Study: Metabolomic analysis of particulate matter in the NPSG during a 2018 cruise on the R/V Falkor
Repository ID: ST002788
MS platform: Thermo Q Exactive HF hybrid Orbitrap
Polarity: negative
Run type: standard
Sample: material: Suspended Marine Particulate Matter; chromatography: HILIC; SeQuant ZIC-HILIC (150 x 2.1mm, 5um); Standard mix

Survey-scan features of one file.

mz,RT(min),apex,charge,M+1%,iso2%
84.008,18.35,1.7e5,-,-,-
84.027,18.35,9.0e4,-,-,-
96.008,18.36,2.7e5,-,-,-
174.067,18.36,1.3e5,-,-,-
198.956,18.36,1.2e5,-,-,-
139.937,18.36,9.6e4,-,-,-
160.051,18.39,3.4e5,-,-,-
198.078,18.39,2.6e5,-,-,-
134.071,18.39,2.0e5,-,-,-
96.056,18.39,1.9e5,-,-,-
80.011,18.39,1.5e5,-,-,-
164.082,18.39,1.4e5,-,-,-
156.056,18.39,1.2e5,-,-,-
101.035,18.39,8.1e4,-,-,-
178.062,18.41,1.4e5,-,-,-
137.046,18.41,1.1e5,-,-,-
133.059,18.42,1.9e5,-,-,-
108.056,18.42,1.8e5,-,-,-
215.093,18.42,1.5e5,-,-,-
191.093,18.42,1.4e5,-,-,-
111.936,18.42,1.4e5,-,-,-
160.062,18.42,1.3e5,-,-,-
61.001,18.44,6.9e5,-,-,-
191.057,18.44,2.1e5,-,-,-
108.039,18.44,1.6e5,-,-,-
104.024,18.44,1.6e5,-,-,-
165.077,18.44,1.4e5,-,-,-
120.019,18.44,1.4e5,-,-,-
135.970,18.44,9.7e4,-,-,-
89.023,18.45,1.4e5,-,-,-
132.019,18.47,1.0e5,-,-,-
61.027,18.48,2.9e5,-,-,-
84.019,18.48,1.6e5,-,-,-
311.898,18.48,1.2e5,-,-,-
204.089,18.48,1.2e5,-,-,-
177.041,18.50,1.4e5,-,-,-
157.015,18.50,1.2e5,-,-,-
310.898,18.53,1.1e5,-,-,-
94.992,18.53,8.6e4,-,-,-
61.017,18.55,6.0e5,-,-,-
61.007,18.55,1.5e5,-,-,-
288.958,18.55,1.1e5,-,-,-
162.030,18.55,9.1e4,-,-,-
60.967,18.56,5.1e5,-,-,-
61.009,18.58,1.7e5,-,-,-
220.944,18.58,1.4e5,-,-,-
92.049,18.58,1.0e5,-,-,-
127.039,18.58,8.3e4,-,-,-
108.056,18.61,1.6e5,-,-,-
164.082,18.61,1.2e5,-,-,-
82.040,18.62,6.8e5,-,-,-
121.051,18.62,6.5e5,-,-,-
65.997,18.62,6.5e5,-,-,-
157.051,18.62,6.0e5,-,-,-
110.035,18.62,6.0e5,-,-,-
123.055,18.62,5.9e5,-,-,-
95.024,18.62,5.9e5,-,-,-
121.040,18.62,5.7e5,-,-,-
124.051,18.62,5.5e5,-,-,-
159.067,18.62,5.2e5,-,-,-
111.055,18.62,5.0e5,-,-,-
98.024,18.62,4.6e5,-,-,-
125.035,18.62,4.2e5,-,-,-
108.019,18.62,4.1e5,-,-,-
97.040,18.62,3.8e5,-,-,-
93.008,18.62,3.8e5,-,-,-
111.019,18.62,3.7e5,-,-,-
99.019,18.62,3.6e5,-,-,-
152.046,18.62,3.5e5,-,-,-
177.078,18.62,3.3e5,-,-,-
113.035,18.62,3.3e5,-,-,-
119.024,18.62,3.2e5,-,-,-
74.024,18.62,3.1e5,-,-,-
160.051,18.62,3.1e5,-,-,-
137.035,18.62,3.1e5,-,-,-
166.062,18.62,3.0e5,-,-,-
165.077,18.62,2.9e5,-,-,-
146.035,18.62,2.8e5,-,-,-
164.046,18.62,2.8e5,-,-,-
116.024,18.62,2.6e5,-,-,-
140.046,18.62,2.6e5,-,-,-
185.082,18.62,2.4e5,-,-,-
138.030,18.62,2.3e5,-,-,-
178.062,18.62,2.2e5,-,-,-
94.004,18.62,2.2e5,-,-,-
135.055,18.62,2.2e5,-,-,-
120.019,18.62,2.0e5,-,-,-
94.029,18.62,1.9e5,-,-,-
127.050,18.62,1.9e5,-,-,-
161.082,18.62,1.9e5,-,-,-
76.003,18.62,1.8e5,-,-,-
179.057,18.62,1.7e5,-,-,-
230.105,18.62,1.6e5,-,-,-
151.050,18.62,1.6e5,-,-,-
100.039,18.62,1.4e5,-,-,-
117.020,18.62,1.4e5,-,-,-
99.044,18.62,1.3e5,-,-,-
227.266,18.62,1.3e5,-,-,-
137.046,18.62,1.3e5,-,-,-
101.023,18.62,1.3e5,-,-,-
